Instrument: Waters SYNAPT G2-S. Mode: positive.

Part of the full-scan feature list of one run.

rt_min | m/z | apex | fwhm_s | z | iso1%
26.87 | 556.328 | 3.9e2 | 4 | - | -
26.90 | 650.398 | 1.1e3 | 4 | - | -
26.90 | 575.932 | 8.4e2 | 6 | - | -
26.90 | 279.092 | 4.6e2 | 5 | - | -
26.91 | 598.348 | 5.8e2 | 4 | 2 | 69
26.91 | 567.328 | 5.4e2 | 1 | - | -
26.91 | 383.955 | 5.3e2 | 5 | - | -
26.92 | 448.946 | 6.6e2 | 1 | - | -
26.92 | 133.102 | 4.4e2 | 2 | - | -
26.92 | 477.950 | 3.8e2 | 2 | - | -
26.92 | 545.312 | 3.8e2 | 3 | - | -
26.92 | 685.907 | 1.1e3 | 6 | - | -
26.92 | 716.428 | 7.1e2 | 1 | - | -
26.92 | 89.060 | 6.9e2 | 4 | - | -
26.92 | 547.328 | 4.9e2 | 5 | - | -
26.92 | 526.979 | 4.6e2 | 2 | - | -
26.93 | 664.386 | 1.1e3 | 3 | - | -
26.93 | 459.594 | 5.3e2 | 2 | - | -
26.93 | 590.335 | 5.2e2 | 7 | - | -
26.93 | 343.200 | 3.9e2 | 2 | - | -
26.93 | 521.305 | 3.8e2 | 6 | - | -
26.94 | 238.166 | 1.0e3 | 5 | - | -
26.94 | 468.961 | 9.1e2 | 2 | 3 | 58
26.94 | 449.273 | 7.4e2 | 5 | - | -
26.94 | 371.225 | 5.3e2 | 4 | - | -
26.94 | 462.263 | 4.6e2 | 3 | - | -
26.94 | 535.977 | 4.4e2 | 3 | - | -
26.94 | 506.295 | 3.9e2 | 2 | - | -
26.95 | 478.294 | 5.6e2 | 2 | - | -
26.95 | 541.312 | 3.9e2 | 5 | - | -
26.95 | 789.454 | 3.8e2 | 1 | - | -
26.95 | 452.598 | 9.3e2 | 8 | - | -
26.95 | 628.388 | 4.3e2 | 3 | - | -
26.95 | 642.381 | 1.1e3 | 6 | 2 | 59
26.95 | 664.899 | 7.5e2 | 5 | - | -
26.95 | 655.880 | 6.8e2 | 1 | 2 | 50
26.95 | 674.881 | 6.3e2 | 1 | - | -
26.95 | 619.863 | 4.5e2 | 4 | - | -
26.96 | 472.284 | 1.1e3 | 2 | - | -
26.96 | 686.403 | 7.8e2 | 4 | 2 | 44
